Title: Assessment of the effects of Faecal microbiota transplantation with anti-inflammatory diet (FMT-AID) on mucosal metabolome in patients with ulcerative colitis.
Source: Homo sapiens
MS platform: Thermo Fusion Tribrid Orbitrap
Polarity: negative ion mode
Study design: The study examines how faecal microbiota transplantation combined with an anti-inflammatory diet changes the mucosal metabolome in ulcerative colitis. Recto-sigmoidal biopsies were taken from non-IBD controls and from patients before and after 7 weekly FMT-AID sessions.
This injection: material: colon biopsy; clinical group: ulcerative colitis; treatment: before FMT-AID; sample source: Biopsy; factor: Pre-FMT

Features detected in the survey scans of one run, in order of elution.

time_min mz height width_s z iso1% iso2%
0.32 283.9294 6.9e3 18 - - -
0.32 536.8231 6.7e3 16 - - -
0.32 379.8394 6.4e3 9 - - -
0.32 185.9161 5.9e3 16 - - -
0.32 144.0301 4.5e3 7 - - -
0.35 371.9011 3.7e4 23 - - -
0.35 322.8869 3.2e4 25 - - -
0.35 221.9469 2.0e4 25 - - -
0.35 130.9441 1.7e4 21 - - -
0.35 311.8520 1.4e4 20 - - -
0.35 390.8745 1.2e4 23 - - -
0.35 403.8787 1.2e4 20 - - -
0.35 330.8993 1.0e4 21 - - -
0.35 324.8590 9.3e3 14 - - -
0.35 262.8513 9.1e3 11 - - -
0.35 287.9056 8.0e3 16 - - -
0.35 307.8961 7.3e3 20 - - -
0.35 181.9319 6.6e3 12 - - -
0.35 90.7731 5.7e3 11 - - -
0.35 286.9123 5.5e3 14 - - -
0.35 96.9495 4.9e3 12 - - -
0.38 261.8511 6.4e4 18 - - -
0.38 353.8961 4.9e4 21 - - -
0.38 307.8907 3.8e4 25 - - -
0.38 309.8565 3.6e4 20 - - -
0.38 90.9948 3.1e4 7 - - -
0.38 328.9039 2.4e4 21 - - -
0.38 289.8856 2.1e4 25 - - -
0.38 198.8853 1.9e4 23 - - -
0.38 218.8538 1.5e4 18 - - -
0.38 377.8439 1.5e4 16 - - -
0.38 116.9259 1.3e4 16 - - -
0.38 241.8921 1.2e4 21 - - -
0.38 433.8715 1.2e4 25 - - -
0.38 350.8585 1.1e4 14 - - -
0.38 297.9009 9.8e3 23 - - -
0.38 396.8912 9.5e3 20 - - -
0.38 98.9390 9.1e3 20 - - -
0.38 278.8535 9.0e3 12 - - -
0.38 443.8655 8.4e3 16 - - -
0.38 236.8780 8.3e3 16 - - -
0.38 165.0404 7.3e3 9 - - -
0.38 458.8619 6.9e3 20 - - -
0.38 146.9312 6.7e3 12 - - -
0.38 416.8467 6.4e3 21 - - -
0.38 91.2348 5.8e3 9 - - -
0.38 157.9312 5.5e3 21 - - -
0.38 216.9095 4.9e3 9 - - -
0.41 114.9339 9.6e4 23 - - -
0.41 352.8538 7.1e4 18 - - -
0.41 118.9267 5.4e4 23 - - -
0.41 184.9159 4.7e4 21 - - -
0.41 275.9187 3.1e4 23 - - -
0.41 420.8413 2.9e4 16 - - -
0.41 356.8307 2.9e4 18 - - -
0.41 209.9269 2.5e4 25 - - -
0.41 145.9235 2.4e4 16 - - -
0.41 311.8336 2.0e4 20 - - -
0.41 359.8712 1.8e4 20 - - -
0.41 161.9355 1.5e4 14 - - -
0.41 437.8486 1.2e4 20 - - -
0.41 385.8677 1.0e4 16 - - -
0.41 488.8289 9.2e3 11 - - -
0.41 343.9062 8.6e3 16 - - -
0.41 320.8644 8.5e3 11 - - -
0.41 216.8537 8.4e3 16 - - -
0.41 241.8999 8.0e3 18 - - -
0.41 117.9357 8.0e3 20 - - -
0.41 259.8562 7.1e3 14 - - -
0.41 117.9189 7.0e3 18 - - -
0.41 201.9062 6.3e3 9 - - -
0.41 445.8315 6.1e3 11 - - -
0.41 482.8118 5.9e3 12 - - -
0.41 132.0746 5.8e3 9 - - -
0.41 100.9257 5.4e3 16 - - -
0.44 90.9939 3.9e4 16 - - -
0.44 283.9135 1.5e4 23 - - -
0.44 116.9146 1.3e4 16 - - -
0.44 143.9353 1.2e4 21 - - -
0.44 136.8916 1.1e4 18 - - -
0.44 142.9289 1.0e4 12 - - -
0.44 336.8907 8.6e3 23 - - -
0.44 266.9240 7.3e3 21 - - -
0.44 358.8103 6.3e3 16 - - -
0.47 246.8866 4.7e4 23 - - -
0.47 365.8839 4.6e4 23 - - -
0.47 134.8945 3.7e4 18 - - -
0.47 159.9390 3.4e4 16 - - -
0.47 91.0135 3.0e4 12 - - -
0.47 116.9208 2.7e4 20 - - -
0.47 101.9336 2.3e4 18 - - -
0.47 215.8685 2.0e4 21 - - -
0.47 219.8455 7.6e3 21 - - -
0.50 225.8974 8.8e4 21 - - -
0.50 197.9024 4.4e4 21 - - -
0.50 227.8944 3.1e4 16 - - -
0.50 264.9270 2.7e4 9 - - -
0.50 91.0056 2.2e4 18 - - -
0.50 135.9019 2.2e4 21 - - -
0.50 199.8995 1.8e4 9 - - -
0.53 296.9511 5.4e4 5 - - -
0.53 440.8858 4.6e4 7 - - -
0.55 173.0067 9.7e4 9 - - -
0.55 258.9176 9.0e4 5 - - -
0.55 112.9716 3.2e4 11 - - -
0.58 157.0118 6.9e4 7 - - -
0.61 345.8905 3.8e4 9 - - -
0.70 173.5380 8.3e4 16 - - -
0.70 131.0349 6.1e4 12 - - -
0.70 147.0104 4.6e4 9 - - -
0.73 193.9894 8.1e4 11 - - -
0.73 161.9356 7.3e4 9 - - -
0.73 173.5395 5.8e4 32 - - -
0.73 203.9461 3.9e4 7 - - -
0.76 96.9867 1.0e5 23 - - -
0.76 235.0632 9.1e4 7 - - -
0.76 259.0139 7.8e4 7 - - -
0.76 159.0105 7.3e4 11 - - -
0.76 205.0335 6.8e4 7 - - -
0.76 83.0137 5.9e4 12 - - -
0.76 167.9972 4.0e4 16 - - -
0.76 274.1412 4.0e4 11 - - -
0.79 266.0883 1.0e5 7 - - -
0.79 314.9932 9.1e4 5 - - -
0.79 296.9826 7.3e4 5 - - -
0.79 358.0658 6.5e4 7 - - -
0.79 387.0540 5.7e4 11 - - -
0.79 220.0827 5.5e4 9 - - -
0.79 258.0387 5.3e4 14 - - -
0.79 331.0548 5.2e4 12 - - -
0.79 103.0035 5.0e4 12 - - -
0.79 96.9675 4.0e4 5 - - -
0.79 430.1209 3.1e4 11 - - -
0.82 537.0632 8.5e4 7 - - -
0.82 259.0670 7.1e4 21 - - -
0.82 356.9893 6.5e4 5 - - -
0.82 319.0437 6.4e4 25 - - -
0.82 466.0361 5.9e4 7 - - -
0.82 273.0384 5.2e4 25 - - -
0.82 344.0756 5.1e4 18 - - -
0.82 96.9796 4.5e4 7 - - -
0.82 98.9838 3.4e4 26 - - -
0.82 269.0545 3.0e4 9 - - -
0.82 243.0091 2.9e4 9 - - -
0.85 241.0120 1.0e5 14 - - -
0.85 149.0454 6.7e4 14 - - -
0.85 258.9765 6.0e4 23 - - -
0.85 365.0489 4.7e4 9 - - -
0.85 353.0536 4.6e4 7 - - -
0.85 223.0460 3.1e4 9 - - -
0.85 231.0277 2.9e4 19 - - -
0.85 500.1262 2.5e4 9 - - -
0.85 390.0810 2.1e4 14 - - -
0.85 202.9962 1.9e4 9 - - -
0.85 259.0092 1.8e4 23 - - -
0.88 361.0179 9.6e4 9 - - -
0.88 391.0328 7.2e4 9 - - -
0.88 441.0695 6.4e4 9 - - -
0.88 261.0729 5.4e4 12 - - -
0.88 161.0626 5.4e4 30 - - -
0.88 431.0439 5.3e4 9 - - -
0.88 245.0071 4.8e4 11 - - -
0.88 261.0019 4.4e4 9 - - -
0.88 861.1704 4.3e4 7 - - -
0.88 499.0712 2.8e4 11 - - -
0.88 481.0602 2.5e4 11 - - -
0.88 356.9251 1.9e4 11 - - -
0.91 259.0298 8.4e4 26 - - -
0.91 568.1289 7.9e4 14 - - -
0.91 290.0107 7.7e4 11 - - -
0.91 379.0284 7.7e4 11 - - -
0.91 390.9005 6.7e4 11 - - -
0.91 426.0576 6.2e4 11 - - -
0.91 309.1022 5.9e4 14 - - -
0.91 369.0433 4.0e4 9 - - -
0.91 439.0495 3.6e4 11 - - -
0.91 424.9660 3.5e4 9 - - -
0.91 169.8335 3.5e4 19 - - -
0.91 357.0125 3.4e4 14 - - -
0.91 136.8927 3.2e4 19 - - -
0.91 513.0800 3.2e4 11 - - -
0.91 194.9518 2.8e4 12 - - -
0.91 294.9279 2.5e4 9 - - -
0.91 593.0896 2.4e4 11 - - -
0.91 504.0528 2.4e4 7 - - -
0.91 396.8877 2.4e4 9 - - -
0.91 194.9762 2.3e4 9 - - -
0.91 194.9423 2.2e4 11 - - -
0.91 351.0272 2.1e4 11 - - -
0.91 505.0732 2.0e4 19 - - -
0.91 333.8953 2.0e4 32 - - -
0.91 158.9253 1.9e4 7 - - -
0.91 138.8899 1.8e4 9 - - -
0.91 366.0267 1.7e4 9 - - -
0.94 358.9479 1.0e5 44 - - -
0.94 476.9584 9.4e4 12 - - -
0.94 438.9816 8.4e4 12 - - -
0.94 98.9737 7.8e4 21 - - -
0.94 266.9585 7.2e4 12 - - -
0.94 560.0792 7.2e4 21 - - -
0.94 364.9447 6.9e4 12 - - -
0.94 196.9508 6.7e4 14 - - -
0.94 137.8917 6.7e4 12 - - -
0.94 574.9355 6.3e4 14 - - -
0.94 552.9536 6.3e4 9 - - -
0.94 484.9871 6.0e4 11 - - -
0.94 412.8825 5.7e4 16 - - -
0.94 197.8950 5.5e4 11 - - -
0.94 260.9336 5.1e4 9 - - -
0.94 250.9728 5.0e4 21 - - -
0.94 192.9673 4.7e4 19 - - -
0.94 190.9517 4.1e4 25 - - -
0.94 386.9737 4.0e4 11 - - -
0.94 306.9981 3.6e4 7 - - -
0.94 319.8115 3.6e4 35 - - -
0.94 181.9001 3.4e4 9 - - -
0.94 639.0118 3.3e4 18 - - -
0.94 381.8119 3.1e4 12 - - -
0.94 110.9757 2.9e4 51 - - -
0.94 154.9751 2.9e4 193 - - -
0.94 268.9162 2.9e4 19 - - -
0.94 779.0833 2.8e4 9 - - -
0.94 210.9105 2.8e4 14 - - -
0.94 124.9913 2.7e4 23 - - -
0.94 257.0072 2.6e4 25 - - -
0.94 715.0070 2.5e4 7 - - -
0.94 459.0319 2.1e4 23 - - -
0.94 321.8087 2.1e4 34 - - -
0.94 326.0650 2.1e4 11 - - -
0.94 526.9978 2.0e4 7 - - -
0.94 343.0203 1.9e4 14 - - -
0.94 417.0209 1.8e4 11 - - -
0.94 496.0032 1.8e4 7 - - -
0.94 399.0101 1.7e4 18 - - -
0.94 647.0405 1.7e4 7 - - -
0.97 259.0145 9.7e4 23 - - -
0.97 294.9992 9.0e4 30 - - -
0.97 118.9483 6.3e4 28 - - -
0.97 259.0310 6.2e4 26 - - -
0.97 96.9799 5.8e4 11 - - -
0.97 167.8366 3.7e4 19 - - -
0.97 298.9106 3.4e4 35 - - -
0.97 303.8166 2.9e4 18 - - -
0.97 369.9771 2.7e4 35 - - -
0.97 138.9801 2.6e4 32 - - -
0.97 388.0652 2.5e4 12 - - -
0.97 236.0236 2.2e4 12 - - -
0.97 305.8137 1.7e4 7 - - -
0.97 532.0302 1.5e4 7 - - -
1.00 701.1920 7.5e4 11 - - -
1.00 259.0162 6.5e4 14 - - -
1.00 303.0124 6.3e4 11 - - -
1.00 159.0106 5.4e4 9 - - -
1.00 301.0524 4.3e4 34 - - -
1.00 214.9963 4.3e4 9 - - -
1.00 80.9825 2.9e4 28 - - -
1.00 232.9395 2.7e4 9 - - -
1.00 445.8878 2.3e4 41 - - -
1.00 290.0882 2.2e4 9 - - -
1.00 423.0545 2.2e4 9 - - -
1.00 82.9788 1.9e4 30 - - -
1.00 296.9963 1.6e4 23 - - -
1.03 244.0229 9.5e4 5 - - -
1.03 71.0137 6.1e4 11 - - -
1.03 357.0713 5.4e4 7 - - -
1.03 363.0335 3.1e4 11 - - -
1.03 343.0522 2.9e4 9 - - -
1.03 80.9666 2.7e4 25 - - -
1.03 221.9026 2.7e4 27 - - -
1.03 457.0523 1.6e4 21 - - -
1.05 186.0456 9.6e4 5 - - -
1.05 115.0207 7.5e4 34 - - -
1.05 411.0562 7.2e4 5 - - -
1.05 152.0231 6.2e4 5 - - -
1.05 116.0716 6.1e4 7 - - -
1.05 217.0136 5.9e4 9 - - -
1.05 211.0014 5.2e4 11 - - -
1.05 257.8793 4.8e4 25 - - -
1.05 125.0010 4.3e4 23 - - -
1.05 89.0151 3.9e4 12 - - -
1.05 146.9966 3.6e4 7 - - -
1.05 310.9941 3.5e4 19 - - -
1.05 259.8764 3.2e4 14 - - -
1.05 380.0035 3.2e4 5 - - -
1.05 91.0285 3.0e4 34 - - -
1.05 259.0337 2.7e4 21 - - -
1.05 199.8103 1.9e4 39 - - -
1.05 81.9781 1.4e4 27 - - -
1.05 199.9693 1.4e4 14 - - -
1.08 385.0698 7.9e4 7 - - -
1.08 413.0605 5.1e4 9 - - -
1.08 302.0107 4.4e4 26 - - -
1.08 439.0162 4.2e4 9 - - -
1.08 443.1075 4.1e4 11 - - -
1.08 443.0755 3.2e4 7 - - -
1.08 454.1038 2.9e4 9 - - -
1.08 473.0818 2.7e4 7 - - -
1.08 190.9730 2.5e4 27 - - -
1.08 382.0312 2.5e4 23 - - -
1.08 436.0929 2.4e4 9 - - -
1.08 281.0199 1.9e4 25 - - -
1.08 80.9764 1.2e4 12 - - -
1.11 297.0148 9.3e4 39 - - -
1.11 341.0304 8.1e4 11 - - -
1.11 245.8104 7.3e4 21 - - -
1.11 461.0858 4.1e4 9 - - -
1.11 146.9619 3.2e4 28 - - -
1.11 143.9703 2.8e4 26 - - -
1.11 271.8270 2.8e4 27 - - -
1.11 273.8241 2.6e4 23 - - -
1.11 460.9635 2.2e4 28 - - -
1.11 398.9981 1.5e4 7 - - -
1.11 208.8670 1.5e4 23 - - -
1.11 313.0445 1.3e4 19 - - -
1.11 392.9972 1.2e4 32 - - -
1.14 360.9983 3.1e4 11 - - -
1.14 114.0243 1.9e4 30 - - -
1.14 239.8211 1.7e4 21 - - -
1.14 230.9443 1.4e4 25 - - -
1.17 459.0677 4.7e4 39 - - -
1.17 152.9958 2.0e4 35 - - -
1.17 80.9167 1.6e4 35 - - -
1.17 148.9589 9.7e3 9 - - -
1.20 161.0263 3.9e4 28 - - -
1.20 362.9866 3.3e4 25 - - -
1.20 383.8875 2.1e4 39 - - -
1.20 385.8845 1.6e4 30 - - -
1.20 298.9631 1.2e4 18 - - -
1.20 202.8025 9.1e3 9 - - -
1.23 300.0398 7.5e4 44 - - -
1.23 200.9335 5.5e4 30 - - -
1.23 197.8123 3.0e4 19 - - -
1.23 318.9967 1.7e4 18 - - -
1.23 310.9789 1.7e4 34 - - -
1.23 419.8643 1.5e4 28 - - -
1.23 361.8765 1.5e4 25 - - -
1.23 391.0650 1.4e4 7 - - -
1.23 421.8613 1.3e4 11 - - -
1.23 182.9230 9.3e3 11 - - -
1.26 157.8628 3.2e4 48 - - -
1.26 174.8396 2.3e4 30 - - -
1.26 154.8687 2.1e4 32 - - -
1.26 206.8700 2.1e4 32 - - -
1.26 266.9890 2.0e4 23 - - -
1.26 241.7581 1.5e4 27 - - -
1.26 78.9187 1.4e4 37 - - -
1.26 256.9966 1.4e4 48 - - -
1.26 359.8795 1.4e4 28 - - -
1.26 156.8658 1.3e4 37 - - -
1.26 176.8366 1.1e4 12 - - -
1.26 288.9501 9.4e3 20 - - -
1.29 248.9784 2.0e4 35 - - -
1.29 159.9391 1.1e4 14 - - -
1.29 238.0256 8.4e3 11 - - -
1.29 365.8167 8.1e3 11 - - -
1.32 257.8114 9.2e4 42 - - -
1.32 156.9252 8.5e4 32 - - -
1.32 221.8345 6.2e4 28 - - -
1.32 223.8316 4.2e4 41 - - -
1.32 216.8989 2.8e4 37 - - -
1.32 90.9939 2.5e4 35 - - -
1.32 212.8869 1.6e4 39 - - -
1.32 156.9673 1.4e4 21 - - -
1.32 136.9176 1.3e4 25 - - -
1.32 290.0882 1.1e4 12 - - -
1.32 151.8741 9.9e3 16 - - -
1.32 308.9558 9.5e3 14 - - -
1.32 214.8841 9.0e3 25 - - -
1.32 188.8660 8.4e3 18 - - -
1.35 198.9180 3.5e4 41 - - -
1.35 216.9191 2.4e4 25 - - -
1.35 268.8704 2.1e4 34 - - -
1.35 274.8873 1.6e4 21 - - -
1.35 275.8895 1.6e4 18 - - -
1.35 336.8876 1.5e4 11 - - -
1.35 232.9396 1.3e4 9 - - -
1.35 314.8966 1.3e4 12 - - -
1.35 259.0355 1.3e4 25 - - -
1.35 132.8678 9.7e3 23 - - -
1.35 168.9813 8.9e3 28 - - -
1.38 259.8083 9.2e4 42 - - -
1.38 261.8054 3.2e4 41 - - -
1.38 252.9055 2.6e4 37 - - -
1.38 300.0258 2.0e4 18 - - -
1.38 412.8824 1.8e4 11 - - -
1.38 283.8348 1.2e4 7 - - -
1.38 172.9857 1.2e4 11 - - -
1.38 177.0192 1.1e4 12 - - -
1.38 218.8959 1.1e4 16 - - -
1.38 492.9233 9.1e3 14 - - -
1.41 199.0013 6.8e4 69 - - -
1.41 164.9570 4.7e4 21 - - -
1.41 159.9652 3.2e4 37 - - -
1.41 231.8633 2.4e4 23 - - -
1.41 241.8923 1.5e4 21 - - -
1.41 346.9918 1.4e4 30 - - -
1.41 498.9406 1.4e4 9 - - -
1.41 436.9401 1.3e4 21 - - -
1.41 296.9783 1.2e4 11 - - -
1.41 440.9521 1.1e4 20 - - -
